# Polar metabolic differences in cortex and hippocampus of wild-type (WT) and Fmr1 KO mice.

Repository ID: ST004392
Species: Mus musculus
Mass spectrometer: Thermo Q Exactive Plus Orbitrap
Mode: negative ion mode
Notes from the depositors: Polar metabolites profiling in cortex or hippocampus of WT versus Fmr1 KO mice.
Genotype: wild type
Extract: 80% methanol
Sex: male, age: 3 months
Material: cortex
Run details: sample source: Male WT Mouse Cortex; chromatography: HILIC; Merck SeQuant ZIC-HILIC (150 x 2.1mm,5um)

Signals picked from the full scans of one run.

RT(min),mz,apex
5.41,272.972,7.8e4
5.41,925.718,5.4e4
5.41,447.076,4.6e4
5.41,252.965,4.5e4
5.44,425.094,1.2e5
5.44,186.959,7.7e4
5.44,97.149,5.8e4
5.44,222.011,4.8e4
5.46,71.012,3.2e5
5.46,193.071,2.1e5
5.46,154.946,6.3e4
5.46,348.953,5.2e4
5.48,129.018,2.5e5
5.48,372.105,7.1e4
5.48,72.992,4.7e4
5.48,208.072,4.3e4
5.48,232.087,3.8e4
5.49,461.079,6.7e4
5.49,289.038,3.9e4
5.51,148.051,1.1e5
5.51,261.079,1.1e5
5.51,189.077,9.1e4
5.51,153.091,4.7e4
5.51,298.990,3.6e4
5.53,132.056,4.1e5
5.53,131.035,2.9e5
5.53,145.051,2.6e5
5.53,157.051,2.4e5
5.53,130.040,2.2e5
5.53,120.056,2.2e5
5.53,171.067,2.1e5
5.53,121.051,1.8e5
5.53,147.067,1.7e5
5.53,233.084,1.5e5
5.53,172.062,1.1e5
5.53,187.061,8.8e4
5.53,213.078,6.8e4
5.53,161.045,6.3e4
5.55,365.091,3.7e5
5.55,364.095,9.8e4
5.55,470.189,7.8e4
5.55,211.008,4.3e4
5.58,235.039,2.8e5
5.58,129.038,2.3e5
5.58,247.063,9.2e4
5.58,231.098,8.7e4
5.58,220.178,5.0e4
5.58,760.253,5.0e4
5.58,492.172,4.0e4
5.58,307.105,7.2e4
5.60,116.927,4.8e4
5.60,916.473,4.4e4
5.60,135.065,3.6e4
5.63,129.018,3.1e5
5.63,145.051,1.8e5
5.63,196.072,1.6e5
5.63,131.035,1.1e5
5.63,148.051,1.0e5
5.63,134.035,8.7e4
5.63,150.066,7.6e4
5.63,281.089,5.9e4
5.63,113.034,4.9e4
5.63,201.051,4.3e4
5.63,126.091,4.1e4
5.63,173.092,3.7e4
5.63,213.143,3.6e4
5.65,152.001,3.5e5
5.65,267.119,4.6e4
5.67,738.271,7.1e4
5.67,110.999,5.4e4
5.67,206.163,4.2e4
5.68,287.125,5.3e4
5.70,130.040,1.1e5
5.70,176.056,6.0e4
5.70,267.042,4.6e4
5.70,267.101,3.7e4
5.72,108.019,6.2e4
5.72,130.050,5.3e4
5.72,485.164,3.8e4
5.73,544.144,9.6e4
5.73,505.173,5.0e4
5.75,558.140,1.6e5
5.75,478.162,1.4e5
5.75,573.111,1.1e5
5.75,305.030,9.6e4
5.75,331.073,6.2e4
5.75,267.050,5.8e4
5.75,280.086,4.1e4
5.75,266.929,4.0e4
5.75,135.944,3.9e4
5.75,268.071,4.1e5
5.75,322.114,2.6e5
5.75,396.116,2.3e5
5.75,267.085,1.4e5
5.75,590.196,6.7e4
5.75,267.115,4.5e4
5.77,143.107,2.9e5
5.77,182.049,8.8e4
5.77,709.019,5.9e4
5.77,128.039,3.6e4
5.77,542.144,1.2e5
5.79,121.028,2.8e5
5.79,136.027,1.5e5
5.79,803.237,1.2e5
5.79,135.036,5.7e4
5.79,365.050,5.4e4
5.79,290.059,5.0e4
5.79,418.129,3.8e4
5.79,182.988,3.7e4
5.82,237.092,1.9e5
5.82,357.089,1.3e5
5.82,308.081,1.2e5
5.82,825.219,7.7e4
5.82,293.070,5.7e4
5.82,397.120,4.8e4
5.82,266.935,3.7e4
5.82,425.113,3.6e4
5.84,81.044,7.7e4
5.84,847.201,7.7e4
5.84,302.000,5.3e4
5.84,95.024,3.7e4
5.86,83.024,1.9e5
5.86,82.040,6.9e4
5.86,352.051,5.1e4
5.86,89.050,4.7e4
5.86,270.081,3.8e4
5.86,113.054,3.7e4
5.89,132.056,4.1e5
5.89,145.051,2.2e5
5.89,120.056,2.2e5
5.89,131.035,2.1e5
5.89,121.051,2.0e5
5.89,130.040,2.0e5
5.89,171.067,1.9e5
5.89,133.051,1.8e5
5.89,157.051,1.8e5
5.89,105.045,1.7e5
5.89,134.035,1.6e5
5.89,91.029,1.6e5
5.89,118.040,1.5e5
5.89,186.078,1.3e5
5.89,147.067,1.2e5
5.89,122.035,1.1e5
5.89,136.051,1.1e5
5.89,198.078,1.0e5
5.89,150.066,1.0e5
5.89,123.055,9.5e4
5.89,175.062,8.9e4
5.89,172.062,8.3e4
5.89,189.077,7.9e4
5.89,162.066,7.7e4
5.89,146.071,7.4e4
5.89,187.062,7.2e4
5.89,144.056,7.0e4
5.89,139.050,6.6e4
5.89,124.050,6.4e4
5.89,213.089,6.2e4
5.89,93.008,5.8e4
5.89,202.073,5.5e4
5.89,119.024,5.4e4
5.89,146.035,4.9e4
5.89,210.078,4.8e4
5.89,201.077,4.7e4
5.89,203.092,4.3e4
5.89,119.060,3.9e4
5.89,156.012,3.6e4
5.91,418.098,7.4e4
5.91,100.039,5.6e4
5.92,294.993,8.1e4
5.94,253.050,3.0e5
5.94,254.015,1.9e5
5.94,208.028,1.8e5
5.94,247.046,1.3e5
5.94,116.049,1.1e5
5.94,236.005,6.7e4
5.94,579.119,4.7e4
5.94,136.039,4.5e4
5.94,320.062,1.3e5
5.94,302.052,1.0e5
5.94,414.127,4.1e4
5.98,123.044,1.8e5
5.98,455.154,1.1e5
5.98,449.025,9.7e4
5.98,493.146,7.1e4
5.98,445.115,6.2e4
5.98,477.136,5.2e4
5.98,187.062,3.6e4
5.98,178.036,3.6e4
6.01,142.998,2.7e5
6.01,173.008,1.9e5
6.01,78.958,1.4e5
6.01,145.061,1.3e5
6.01,169.061,8.7e4
6.01,147.067,7.9e4
6.01,143.082,4.2e4
6.03,144.029,3.1e5
6.03,453.103,2.0e5
6.03,203.067,1.6e5
6.03,125.071,8.9e4
6.03,475.085,5.3e4
